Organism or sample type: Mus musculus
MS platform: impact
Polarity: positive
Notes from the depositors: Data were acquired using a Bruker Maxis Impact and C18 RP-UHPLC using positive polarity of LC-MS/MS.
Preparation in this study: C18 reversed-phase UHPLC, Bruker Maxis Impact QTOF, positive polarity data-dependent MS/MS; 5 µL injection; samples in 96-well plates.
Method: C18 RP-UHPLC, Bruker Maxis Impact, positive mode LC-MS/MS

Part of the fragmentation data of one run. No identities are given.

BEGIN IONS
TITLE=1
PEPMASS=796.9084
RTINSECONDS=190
129.1015 129
212.1031 135
294.1809 163
388.1463 149
459.1834 184
505.2776 387
506.2798 107
673.3648 191
700.3647 120
796.9080 999
END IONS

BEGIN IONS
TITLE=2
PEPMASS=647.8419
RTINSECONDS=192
114.0904 137
142.0849 90
211.1406 75
217.1332 87
245.1290 84
257.1152 112
316.1632 101
519.7892 138
533.2712 104
647.8425 999
END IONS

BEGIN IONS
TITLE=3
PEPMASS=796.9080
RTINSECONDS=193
129.1006 218
212.1019 159
294.1792 141
388.1458 376
459.1874 198
505.2781 370
506.2808 164
673.3684 292
795.3743 206
796.9086 999
END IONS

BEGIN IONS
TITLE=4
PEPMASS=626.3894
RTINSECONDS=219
136.0758 30
478.9951 34
541.0095 113
542.0114 30
559.0169 40
622.0237 40
623.0325 999
624.0351 262
END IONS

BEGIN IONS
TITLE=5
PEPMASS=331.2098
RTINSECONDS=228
98.9726 44
109.1007 241
127.1135 40
158.9941 37
167.0209 36
205.9946 38
329.1927 120
331.2087 999
END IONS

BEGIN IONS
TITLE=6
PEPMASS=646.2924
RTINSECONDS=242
536.2372 71
554.2462 999
554.7466 79
555.2491 259
556.2478 85
572.2572 314
573.2579 85
END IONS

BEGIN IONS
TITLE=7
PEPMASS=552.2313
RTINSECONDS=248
411.2526 15
516.2170 15
534.2203 63
535.2148 16
536.2518 23
552.2312 999
END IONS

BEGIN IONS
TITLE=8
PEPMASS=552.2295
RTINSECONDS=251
427.2299 22
534.2188 73
535.2241 40
536.2406 43
552.2305 999
END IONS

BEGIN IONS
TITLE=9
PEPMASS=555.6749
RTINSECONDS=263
133.0831 360
148.0027 644
413.2622 404
484.2500 421
518.2026 543
520.2411 421
520.2790 524
536.2387 999
538.2818 633
539.2828 383
END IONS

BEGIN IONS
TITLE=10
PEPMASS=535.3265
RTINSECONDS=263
126.0213 159
148.0031 623
337.2525 418
413.2675 149
462.2666 999
463.2714 322
480.2740 320
484.2503 275
520.2397 153
520.2720 215
END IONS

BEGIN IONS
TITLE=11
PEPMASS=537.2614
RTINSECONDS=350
107.0851 53
119.0840 921
120.0876 70
123.0543 999
124.0594 163
135.0802 441
136.0823 63
147.0676 86
281.1362 66
370.3205 104
END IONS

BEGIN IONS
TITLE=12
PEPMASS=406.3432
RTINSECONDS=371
333.3278 999
334.3315 254
335.1531 334
353.1671 227
360.3362 392
362.3538 286
368.3192 105
386.3280 373
387.3311 116
406.3438 730
END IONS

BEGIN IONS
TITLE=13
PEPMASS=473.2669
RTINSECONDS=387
195.0030 144
228.9774 86
308.9455 233
313.2741 605
326.9564 71
415.2248 125
433.2345 999
434.2386 106
449.1975 321
467.2123 245
END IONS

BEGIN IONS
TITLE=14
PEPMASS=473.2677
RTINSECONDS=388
120.9636 69
195.0029 191
313.2737 638
314.2777 84
353.2629 80
415.2226 125
433.2329 999
434.2368 185
449.1959 119
450.1926 61
END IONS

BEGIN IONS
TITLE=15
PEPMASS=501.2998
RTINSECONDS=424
120.9649 98
195.0029 146
308.9473 84
341.3058 481
342.3092 100
443.2530 179
461.2648 999
462.2677 162
477.2342 227
495.2418 99
END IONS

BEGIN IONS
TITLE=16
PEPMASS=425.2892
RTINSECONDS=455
123.1180 78
205.0386 71
284.2961 82
311.2965 109
313.2756 63
337.2068 82
339.2211 115
355.2161 216
423.3071 96
425.2904 999
END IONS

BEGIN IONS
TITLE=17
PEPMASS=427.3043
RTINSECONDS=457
311.2941 999
312.2922 85
425.2922 363
425.3554 50
427.3034 555
END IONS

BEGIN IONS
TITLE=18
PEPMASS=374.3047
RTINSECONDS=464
285.1730 44
372.2542 135
374.3050 999
END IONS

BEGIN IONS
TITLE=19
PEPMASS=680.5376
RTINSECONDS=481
349.2730 139
350.2617 92
353.2670 999
354.2701 115
677.4818 51
678.4847 35
END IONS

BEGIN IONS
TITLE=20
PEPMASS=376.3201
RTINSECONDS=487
333.1321 41
334.1707 56
335.1713 156
337.2053 72
353.1790 49
374.2974 60
376.3214 999
END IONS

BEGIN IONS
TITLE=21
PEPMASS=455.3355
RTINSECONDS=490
452.3362 32
453.3223 75
455.3367 999
END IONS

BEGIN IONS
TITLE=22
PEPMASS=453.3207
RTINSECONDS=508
173.0089 37
189.0061 26
283.2642 24
451.3780 24
453.3189 999
END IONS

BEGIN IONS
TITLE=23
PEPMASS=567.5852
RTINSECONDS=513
241.0210 212
243.0171 145
254.1457 86
267.2691 74
284.2944 150
341.3022 98
387.2745 83
415.2352 77
433.2434 251
565.3724 999
END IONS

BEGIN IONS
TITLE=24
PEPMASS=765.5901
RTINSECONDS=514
381.2991 870
382.3007 189
383.3066 61
407.2784 999
408.2799 202
409.2825 42
762.5587 50
763.5438 73
END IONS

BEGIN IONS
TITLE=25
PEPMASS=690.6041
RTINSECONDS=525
332.2939 389
333.2983 86
341.3032 42
381.2980 999
382.3007 237
383.3061 35
391.3187 111
392.3286 42
687.4798 35
688.5151 69
END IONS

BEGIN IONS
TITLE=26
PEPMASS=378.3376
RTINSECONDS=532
122.0602 58
318.3154 51
360.3291 414
361.3269 116
378.3388 999
END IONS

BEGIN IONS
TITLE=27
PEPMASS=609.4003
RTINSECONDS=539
387.2492 55
606.4061 232
607.4200 273
609.3996 999
END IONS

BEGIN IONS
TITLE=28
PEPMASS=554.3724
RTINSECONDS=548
550.6317 67
551.3260 130
551.3942 85
551.6343 321
552.3324 59
552.3991 41
552.6270 57
554.3745 999
END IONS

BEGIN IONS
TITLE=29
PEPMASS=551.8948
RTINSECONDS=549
549.3801 999
END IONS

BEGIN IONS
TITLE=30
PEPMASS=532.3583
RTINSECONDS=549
529.4272 47
532.3610 999
END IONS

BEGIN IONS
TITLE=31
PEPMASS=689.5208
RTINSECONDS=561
687.5085 13
689.5199 999
END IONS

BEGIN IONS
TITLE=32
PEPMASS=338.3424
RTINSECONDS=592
83.0867 613
95.0847 684
97.1009 872
102.0906 480
109.1010 745
114.0898 971
121.1006 701
135.1145 568
153.1297 458
338.3456 999
END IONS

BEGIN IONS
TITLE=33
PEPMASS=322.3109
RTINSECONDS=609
115.9637 58
116.9716 54
148.9626 75
210.8833 79
233.8994 119
238.8782 63
261.8977 59
322.3109 999
END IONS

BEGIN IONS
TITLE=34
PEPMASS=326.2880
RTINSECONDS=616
99.0253 239
115.9634 218
116.0515 633
192.8724 228
210.8830 283
233.8991 389
238.8772 291
251.9106 325
324.2743 242
326.2866 999
END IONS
